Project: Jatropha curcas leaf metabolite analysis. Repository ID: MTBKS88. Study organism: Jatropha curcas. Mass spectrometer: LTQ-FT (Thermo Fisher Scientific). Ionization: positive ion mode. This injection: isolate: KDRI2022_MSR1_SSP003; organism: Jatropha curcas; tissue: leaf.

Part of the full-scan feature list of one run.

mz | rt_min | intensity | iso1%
740.408 | 38.35 | 1.9e4 | 40
540.947 | 38.35 | 1.8e4 | -
745.363 | 38.35 | 1.6e4 | 54
1124.730 | 38.35 | 5.6e3 | 41
609.305 | 38.35 | 4.4e3 | -
551.352 | 38.35 | 4.1e3 | -
705.370 | 38.35 | 4.0e3 | -
811.444 | 38.35 | 3.4e3 | -
1109.666 | 38.35 | 2.9e3 | -
405.698 | 38.35 | 2.8e3 | -
609.236 | 38.35 | 2.7e3 | -
513.306 | 38.38 | 1.6e4 | -
715.317 | 38.38 | 1.1e4 | 31
675.329 | 38.38 | 8.8e3 | -
610.344 | 38.38 | 8.2e3 | -
249.206 | 38.38 | 8.1e3 | -
305.145 | 38.38 | 4.0e3 | -
1119.727 | 38.41 | 1.9e4 | -
710.362 | 38.41 | 1.2e4 | -
346.259 | 38.41 | 1.1e4 | -
236.182 | 38.41 | 9.9e3 | -
382.029 | 38.41 | 5.9e3 | -
817.990 | 38.41 | 4.5e3 | -
821.894 | 38.41 | 3.2e3 | -
541.275 | 38.41 | 3.1e3 | -
311.995 | 38.45 | 2.0e4 | -
814.989 | 38.45 | 1.3e4 | -
405.196 | 38.45 | 6.3e3 | -
529.301 | 38.45 | 6.3e3 | -
405.459 | 38.45 | 5.5e3 | -
569.272 | 38.45 | 5.3e3 | -
812.421 | 38.45 | 5.2e3 | -
631.264 | 38.45 | 3.5e3 | -
814.945 | 38.45 | 2.8e3 | -
564.317 | 38.48 | 3.4e3 | -
311.001 | 38.55 | 5.6e3 | -
415.449 | 38.55 | 4.3e3 | -
814.973 | 38.55 | 3.3e3 | -
611.278 | 38.55 | 3.1e3 | -
855.399 | 38.55 | 3.1e3 | -
1119.694 | 38.55 | 2.8e3 | -
379.039 | 38.58 | 2.2e4 | -
235.183 | 38.58 | 1.5e4 | -
540.927 | 38.58 | 2.8e3 | -
859.395 | 38.61 | 5.8e3 | -
305.135 | 38.61 | 5.1e3 | -
552.330 | 38.61 | 4.9e3 | -
469.361 | 38.61 | 3.3e3 | -
309.004 | 38.65 | 7.1e3 | -
382.029 | 38.65 | 5.9e3 | -
570.297 | 38.68 | 5.9e3 | -
532.304 | 38.68 | 5.3e3 | -
854.439 | 38.71 | 7.5e3 | -
761.357 | 38.71 | 4.6e3 | -
756.402 | 38.75 | 8.1e3 | -
539.623 | 38.78 | 4.7e3 | -
708.381 | 38.82 | 2.2e4 | 26
671.328 | 38.82 | 1.4e4 | -
365.154 | 38.82 | 1.4e4 | -
724.341 | 38.82 | 8.5e3 | 24
593.281 | 38.82 | 8.3e3 | -
691.322 | 38.82 | 7.8e3 | -
793.318 | 38.82 | 7.4e3 | -
729.295 | 38.82 | 7.2e3 | -
511.290 | 38.82 | 6.5e3 | -
808.470 | 38.82 | 5.1e3 | -
597.304 | 38.82 | 5.0e3 | -
673.314 | 38.82 | 4.8e3 | -
614.331 | 38.82 | 4.4e3 | -
381.025 | 38.82 | 2.8e3 | -
740.407 | 38.85 | 8.8e3 | -
619.286 | 38.85 | 8.0e3 | -
1139.653 | 38.85 | 4.8e3 | -
1127.692 | 38.85 | 2.9e3 | -
305.135 | 38.89 | 4.8e3 | -
447.250 | 38.92 | 9.3e3 | -
464.277 | 38.92 | 6.6e3 | -
553.930 | 38.92 | 5.6e3 | -
304.645 | 38.92 | 4.1e3 | -
208.039 | 38.92 | 2.9e3 | -
564.338 | 38.96 | 2.1e4 | -
569.294 | 38.96 | 1.9e4 | 31
223.432 | 38.96 | 3.9e3 | -
540.605 | 38.96 | 3.8e3 | 78
1101.616 | 38.96 | 3.6e3 | -
307.994 | 38.99 | 1.8e4 | -
381.036 | 38.99 | 1.4e4 | -
309.991 | 38.99 | 1.4e4 | -
304.641 | 38.99 | 1.3e4 | 36
553.596 | 38.99 | 1.2e4 | -
541.282 | 38.99 | 1.1e4 | -
405.196 | 38.99 | 8.7e3 | -
405.459 | 38.99 | 7.4e3 | -
405.208 | 38.99 | 7.3e3 | -
562.342 | 38.99 | 7.1e3 | -
249.206 | 38.99 | 7.0e3 | -
815.993 | 38.99 | 5.2e3 | -
635.298 | 38.99 | 4.8e3 | -
818.414 | 38.99 | 4.8e3 | -
626.279 | 38.99 | 4.4e3 | -
579.271 | 38.99 | 4.3e3 | -
203.097 | 38.99 | 3.9e3 | -
376.022 | 38.99 | 3.1e3 | -
608.775 | 38.99 | 3.0e3 | -
304.630 | 38.99 | 3.0e3 | -
1126.609 | 38.99 | 2.8e3 | -
816.987 | 39.03 | 1.3e4 | -
541.262 | 39.03 | 9.5e3 | -
305.136 | 39.03 | 7.0e3 | -
311.001 | 39.03 | 6.8e3 | -
821.391 | 39.03 | 3.9e3 | 63
335.258 | 39.06 | 3.9e3 | -
272.191 | 39.06 | 3.9e3 | -
614.206 | 39.06 | 3.1e3 | -
464.277 | 39.10 | 1.6e4 | -
415.449 | 39.10 | 3.8e3 | -
743.034 | 39.13 | 3.1e3 | -
563.306 | 39.20 | 8.9e3 | -
580.311 | 39.20 | 6.1e3 | -
470.236 | 39.20 | 4.2e3 | -
816.970 | 39.20 | 3.4e3 | -
447.251 | 39.23 | 2.1e4 | 30
568.324 | 39.23 | 4.2e3 | -
611.279 | 39.23 | 3.0e3 | -
553.262 | 39.27 | 8.7e3 | -
491.215 | 39.27 | 5.6e3 | -
298.189 | 39.27 | 2.8e3 | -
379.039 | 39.30 | 2.2e4 | -
309.004 | 39.30 | 6.4e3 | -
405.447 | 39.30 | 5.8e3 | -
485.198 | 39.30 | 4.1e3 | -
447.237 | 39.30 | 3.6e3 | -
464.263 | 39.30 | 3.3e3 | -
1055.524 | 39.30 | 2.9e3 | -
1118.695 | 39.30 | 2.7e3 | -
469.233 | 39.34 | 1.6e4 | -
469.218 | 39.34 | 3.1e3 | -
541.616 | 39.34 | 3.0e3 | -
249.202 | 39.34 | 2.9e3 | -
203.096 | 39.34 | 2.9e3 | -
208.039 | 39.37 | 4.7e3 | -
1140.656 | 39.37 | 3.1e3 | -
625.250 | 39.37 | 2.7e3 | -
271.188 | 39.41 | 1.4e4 | -
534.320 | 39.41 | 8.2e3 | -
936.517 | 39.44 | 3.5e3 | -
662.375 | 39.47 | 1.2e4 | -
667.330 | 39.47 | 1.1e4 | -
609.326 | 39.47 | 2.9e3 | -
379.039 | 39.56 | 2.0e4 | -
377.037 | 39.56 | 3.9e3 | -
607.241 | 39.56 | 2.7e3 | -
812.421 | 39.59 | 3.8e3 | -
553.929 | 39.61 | 3.4e3 | -
304.641 | 39.65 | 1.0e4 | -
818.969 | 39.68 | 2.9e3 | -
309.004 | 39.75 | 7.1e3 | -
379.039 | 39.78 | 2.1e4 | -
567.278 | 39.81 | 9.6e3 | -
304.634 | 39.81 | 7.7e3 | -
562.321 | 39.81 | 7.4e3 | -
570.325 | 39.81 | 5.6e3 | -
818.916 | 39.81 | 4.1e3 | -
272.191 | 39.81 | 3.9e3 | -
815.993 | 39.81 | 3.8e3 | -
415.198 | 39.81 | 3.8e3 | -
612.291 | 39.81 | 3.5e3 | -
811.905 | 39.85 | 6.5e3 | -
311.988 | 39.85 | 5.2e3 | -
821.893 | 39.85 | 3.4e3 | -
541.281 | 39.88 | 7.7e3 | -
405.208 | 39.88 | 6.4e3 | 40
635.296 | 39.88 | 3.2e3 | -
271.188 | 39.91 | 1.6e4 | -
550.314 | 39.94 | 1.1e4 | 40
957.468 | 39.94 | 9.5e3 | 61
405.459 | 39.94 | 5.3e3 | -
382.029 | 39.94 | 5.0e3 | -
304.634 | 39.97 | 7.0e3 | -
909.441 | 40.00 | 1.8e4 | 54
271.189 | 40.00 | 1.4e4 | -
952.513 | 40.00 | 6.8e3 | 59
266.233 | 40.00 | 4.7e3 | -
675.237 | 40.00 | 3.9e3 | -
521.325 | 40.00 | 3.5e3 | -
381.036 | 40.03 | 6.9e3 | -
520.350 | 40.03 | 4.1e3 | 34
521.337 | 40.03 | 3.1e3 | -
236.184 | 40.06 | 1.9e4 | -
309.004 | 40.06 | 7.8e3 | -
311.001 | 40.06 | 7.0e3 | -
725.318 | 40.06 | 6.1e3 | -
671.315 | 40.06 | 4.5e3 | -
1119.696 | 40.06 | 3.5e3 | -
725.304 | 40.06 | 3.4e3 | -
625.266 | 40.06 | 3.0e3 | -
814.973 | 40.06 | 2.7e3 | -
649.344 | 40.08 | 1.5e4 | 37
671.295 | 40.08 | 5.5e3 | -
666.340 | 40.08 | 5.3e3 | -
